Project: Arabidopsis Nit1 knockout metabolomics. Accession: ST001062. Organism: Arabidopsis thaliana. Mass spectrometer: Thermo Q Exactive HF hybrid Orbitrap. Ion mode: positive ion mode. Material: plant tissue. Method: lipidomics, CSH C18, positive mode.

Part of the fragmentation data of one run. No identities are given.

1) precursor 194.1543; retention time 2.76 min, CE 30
  mass=98.0603, height=1
  mass=104.0709, height=3
  mass=129.0729, height=1
  mass=135.0442, height=4
  mass=194.1541, height=100

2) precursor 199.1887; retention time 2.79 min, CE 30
  mass=74.0965, height=1
  mass=199.1889, height=100

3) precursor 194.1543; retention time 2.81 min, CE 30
  mass=98.0603, height=1
  mass=104.0706, height=2
  mass=129.0729, height=1
  mass=135.0442, height=4
  mass=194.1541, height=100

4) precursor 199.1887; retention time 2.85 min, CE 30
  mass=74.0965, height=1
  mass=100.0756, height=1
  mass=199.1889, height=100

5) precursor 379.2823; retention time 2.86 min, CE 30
  mass=304.2051, height=1
  mass=379.2820, height=100

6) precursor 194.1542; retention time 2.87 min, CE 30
  mass=98.0601, height=1
  mass=104.0707, height=3
  mass=129.0730, height=1
  mass=135.0441, height=4
  mass=194.1541, height=100

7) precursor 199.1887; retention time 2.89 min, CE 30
  mass=74.0966, height=2
  mass=199.1889, height=100

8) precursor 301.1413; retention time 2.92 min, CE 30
  mass=283.1364, height=1
  mass=301.1424, height=100

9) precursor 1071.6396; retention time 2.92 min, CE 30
  mass=119.0658, height=4
  mass=119.0766, height=1
  mass=267.8937, height=1
  mass=275.2007, height=2
  mass=315.1942, height=1
  mass=459.2368, height=1
  mass=517.2780, height=2
  mass=779.4342, height=14
  mass=807.4658, height=7
  mass=1071.6387, height=100

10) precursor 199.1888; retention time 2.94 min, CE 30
  mass=74.0964, height=1
  mass=199.1888, height=100

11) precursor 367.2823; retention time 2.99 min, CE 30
  mass=367.1749, height=1
  mass=367.2823, height=100

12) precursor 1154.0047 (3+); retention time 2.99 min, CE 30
  mass=86.0965, height=55
  mass=372.1589, height=100
  mass=390.1693, height=43
  mass=485.2431, height=60
  mass=604.3005, height=24
  mass=1230.7759, height=28
  mass=1304.3068, height=30
  mass=1304.8088, height=25
  mass=1479.8772, height=30
  mass=1480.3784, height=26

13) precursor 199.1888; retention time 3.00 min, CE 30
  mass=74.0965, height=1
  mass=83.0853, height=1
  mass=199.1889, height=100

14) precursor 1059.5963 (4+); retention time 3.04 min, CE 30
  mass=70.0653, height=100
  mass=86.0966, height=51
  mass=120.0809, height=42
  mass=183.1493, height=52
  mass=197.1287, height=39
  mass=211.1442, height=39
  mass=409.2195, height=63
  mass=425.2401, height=32
  mass=836.4643, height=29
  mass=964.4993, height=48

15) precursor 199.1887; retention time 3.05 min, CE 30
  mass=74.0966, height=2
  mass=100.0759, height=1
  mass=199.1888, height=100

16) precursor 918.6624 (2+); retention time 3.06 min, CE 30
  mass=165.0912, height=25
  mass=203.1433, height=11
  mass=221.1538, height=100
  mass=222.1572, height=10
  mass=367.2640, height=8
  mass=491.3520, height=11
  mass=583.4150, height=30
  mass=584.4183, height=12
  mass=601.4254, height=57
  mass=602.4287, height=23

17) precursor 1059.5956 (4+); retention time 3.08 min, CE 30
  mass=70.0653, height=100
  mass=86.0965, height=50
  mass=120.0809, height=40
  mass=183.1494, height=51
  mass=197.1290, height=37
  mass=211.1443, height=41
  mass=409.2196, height=66
  mass=786.4279, height=34
  mass=836.4622, height=33
  mass=964.5002, height=41

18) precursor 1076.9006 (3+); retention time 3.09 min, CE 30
  mass=86.0965, height=55
  mass=291.0648, height=57
  mass=376.1536, height=58
  mass=404.1487, height=100
  mass=489.2781, height=53
  mass=503.2166, height=49
  mass=675.3578, height=49
  mass=685.3229, height=32
  mass=774.4051, height=51
  mass=873.4933, height=33

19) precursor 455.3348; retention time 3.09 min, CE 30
  mass=113.8382, height=1
  mass=455.3345, height=100

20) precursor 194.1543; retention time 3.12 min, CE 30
  mass=98.0602, height=1
  mass=104.0707, height=3
  mass=129.0729, height=1
  mass=135.0442, height=3
  mass=194.1542, height=100

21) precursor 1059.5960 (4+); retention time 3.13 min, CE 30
  mass=70.0653, height=100
  mass=72.0810, height=32
  mass=86.0966, height=56
  mass=120.0810, height=49
  mass=183.1496, height=55
  mass=197.1288, height=43
  mass=211.1443, height=50
  mass=409.2203, height=58
  mass=425.2402, height=38
  mass=964.5013, height=42

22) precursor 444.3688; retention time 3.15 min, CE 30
  mass=73.8746, height=58
  mass=78.8754, height=69
  mass=124.9369, height=67
  mass=219.1234, height=100
  mass=232.7907, height=67

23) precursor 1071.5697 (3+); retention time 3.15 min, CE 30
  mass=86.0965, height=60
  mass=176.0379, height=29
  mass=291.0648, height=73
  mass=376.1538, height=65
  mass=404.1489, height=100
  mass=489.2788, height=43
  mass=503.2173, height=45
  mass=675.3583, height=36
  mass=685.3230, height=26
  mass=774.4092, height=34

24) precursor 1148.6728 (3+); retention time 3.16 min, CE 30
  mass=86.0964, height=100
  mass=120.0808, height=22
  mass=273.1270, height=37
  mass=356.1639, height=100
  mass=357.1671, height=18
  mass=374.1744, height=46
  mass=469.2480, height=50
  mass=487.2587, height=23
  mass=1230.7645, height=17
  mass=1304.2959, height=19

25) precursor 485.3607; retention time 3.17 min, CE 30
  mass=485.3607, height=100

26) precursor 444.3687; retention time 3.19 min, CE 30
  mass=100.9797, height=12
  mass=165.0905, height=15
  mass=304.1946, height=13
  mass=304.2272, height=17
  mass=324.2319, height=16
  mass=342.2421, height=100
  mass=360.2497, height=59
  mass=419.8438, height=14

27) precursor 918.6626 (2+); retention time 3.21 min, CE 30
  mass=165.0911, height=22
  mass=203.1432, height=9
  mass=221.1538, height=100
  mass=222.1571, height=11
  mass=367.2629, height=9
  mass=491.3524, height=13
  mass=583.4150, height=40
  mass=584.4187, height=13
  mass=601.4255, height=74
  mass=602.4292, height=28

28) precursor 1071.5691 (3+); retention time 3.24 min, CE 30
  mass=86.0965, height=100
  mass=360.1575, height=28
  mass=388.1538, height=67
  mass=487.2224, height=34
  mass=489.2788, height=46
  mass=556.2433, height=36
  mass=669.3285, height=34
  mass=675.3580, height=40
  mass=758.3761, height=32
  mass=774.4257, height=31

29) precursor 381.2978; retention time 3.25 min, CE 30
  mass=95.3196, height=1
  mass=381.2977, height=100

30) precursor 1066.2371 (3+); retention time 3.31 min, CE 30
  mass=86.0965, height=100
  mass=360.1588, height=26
  mass=388.1539, height=64
  mass=487.2221, height=30
  mass=489.2784, height=32
  mass=556.2436, height=29
  mass=669.3279, height=28
  mass=675.3577, height=29
  mass=758.3757, height=25
  mass=774.4263, height=22
